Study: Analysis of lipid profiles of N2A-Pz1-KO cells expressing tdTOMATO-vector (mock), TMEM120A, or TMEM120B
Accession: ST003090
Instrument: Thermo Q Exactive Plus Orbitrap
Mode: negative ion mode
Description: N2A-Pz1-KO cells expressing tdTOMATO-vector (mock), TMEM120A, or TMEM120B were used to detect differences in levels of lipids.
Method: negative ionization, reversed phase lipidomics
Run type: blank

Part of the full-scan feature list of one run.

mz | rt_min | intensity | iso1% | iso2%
324.179 | 19.63 | 4.1e4 | - | -
591.289 | 19.63 | 3.1e4 | - | -
340.987 | 19.63 | 1.9e4 | - | -
274.963 | 19.64 | 4.5e4 | - | -
616.022 | 19.65 | 3.0e4 | - | -
517.029 | 19.65 | 1.8e4 | - | -
345.091 | 19.65 | 1.7e4 | - | -
365.236 | 19.66 | 2.3e4 | - | -
405.103 | 19.66 | 2.1e4 | - | -
487.927 | 19.66 | 1.9e4 | - | -
257.176 | 19.66 | 1.9e4 | - | -
443.199 | 19.66 | 1.7e4 | - | -
425.363 | 19.67 | 2.3e4 | - | -
316.058 | 19.67 | 1.9e4 | - | -
508.997 | 19.67 | 1.8e4 | - | -
483.152 | 19.67 | 1.8e4 | - | -
206.942 | 19.67 | 1.7e4 | - | -
350.010 | 19.68 | 2.9e4 | - | -
475.030 | 19.68 | 2.2e4 | - | -
314.060 | 19.68 | 1.9e4 | - | -
279.127 | 19.68 | 1.8e4 | - | -
341.223 | 19.69 | 1.9e4 | - | -
296.991 | 19.71 | 2.4e4 | - | -
583.245 | 19.71 | 2.2e4 | - | -
426.000 | 19.71 | 2.0e4 | - | -
512.949 | 19.72 | 2.6e4 | - | -
239.987 | 19.72 | 2.3e4 | - | -
384.997 | 19.72 | 2.2e4 | - | -
212.988 | 19.72 | 1.8e4 | - | -
298.247 | 19.72 | 1.8e4 | - | -
254.221 | 19.73 | 2.1e4 | - | -
489.872 | 19.73 | 2.0e4 | - | -
557.178 | 19.73 | 1.9e4 | - | -
512.985 | 19.73 | 1.8e4 | - | -
484.953 | 19.73 | 1.8e4 | - | -
374.028 | 19.73 | 3.6e4 | - | -
403.000 | 19.73 | 2.5e4 | - | -
695.052 | 19.73 | 2.1e4 | - | -
310.972 | 19.73 | 2.0e4 | - | -
286.202 | 19.74 | 1.9e4 | - | -
373.991 | 19.75 | 2.2e4 | - | -
429.877 | 19.75 | 2.0e4 | - | -
453.019 | 19.76 | 2.1e4 | - | -
343.176 | 19.76 | 2.0e4 | - | -
410.981 | 19.76 | 2.0e4 | - | -
433.045 | 19.76 | 1.7e4 | - | -
223.134 | 19.77 | 2.1e4 | - | -
283.155 | 19.77 | 1.9e4 | - | -
455.994 | 19.79 | 1.7e4 | - | -
266.963 | 19.79 | 1.7e4 | - | -
343.997 | 19.80 | 2.2e4 | - | -
470.032 | 19.80 | 1.9e4 | - | -
328.979 | 19.80 | 1.8e4 | - | -
229.108 | 19.80 | 1.7e4 | - | -
787.926 | 19.80 | 1.7e4 | - | -
264.160 | 19.80 | 1.7e4 | - | -
239.129 | 19.81 | 5.4e4 | - | -
529.259 | 19.81 | 1.8e4 | - | -
257.176 | 19.81 | 1.8e4 | - | -
405.103 | 19.82 | 2.5e4 | - | -
498.170 | 19.82 | 2.0e4 | - | -
317.867 | 19.82 | 2.0e4 | - | -
571.990 | 19.82 | 1.7e4 | - | -
313.191 | 19.82 | 1.7e4 | - | -
457.988 | 19.83 | 1.8e4 | - | -
213.015 | 19.83 | 1.8e4 | - | -
261.003 | 19.84 | 2.0e4 | - | -
257.004 | 19.84 | 1.9e4 | - | -
236.947 | 19.84 | 1.8e4 | - | -
552.907 | 19.85 | 2.5e4 | - | -
241.069 | 19.85 | 2.2e4 | - | -
422.937 | 19.85 | 2.0e4 | - | -
351.940 | 19.85 | 1.8e4 | - | -
464.850 | 19.85 | 1.7e4 | - | -
239.129 | 19.85 | 5.5e4 | - | -
649.953 | 19.85 | 2.8e4 | - | -
239.202 | 19.85 | 2.0e4 | - | -
257.139 | 19.85 | 1.9e4 | - | -
544.966 | 19.86 | 2.5e4 | - | -
238.969 | 19.86 | 2.0e4 | - | -
483.218 | 19.86 | 1.8e4 | - | -
209.079 | 19.88 | 2.0e4 | - | -
309.205 | 19.88 | 1.9e4 | - | -
243.036 | 19.88 | 1.7e4 | - | -
293.028 | 19.89 | 2.2e4 | - | -
397.158 | 19.89 | 1.9e4 | - | -
368.006 | 19.91 | 2.2e4 | - | -
285.083 | 19.91 | 2.0e4 | - | -
322.839 | 19.91 | 2.0e4 | - | -
303.972 | 19.91 | 2.0e4 | - | -
239.129 | 19.92 | 6.3e4 | - | -
239.095 | 19.92 | 5.2e4 | - | -
238.988 | 19.92 | 2.6e4 | - | -
595.541 | 19.92 | 2.4e4 | - | -
508.997 | 19.92 | 1.9e4 | - | -
509.050 | 19.93 | 2.7e4 | - | -
432.050 | 19.93 | 1.9e4 | - | -
219.855 | 19.93 | 1.9e4 | - | -
651.985 | 19.93 | 1.8e4 | - | -
387.004 | 19.94 | 1.8e4 | - | -
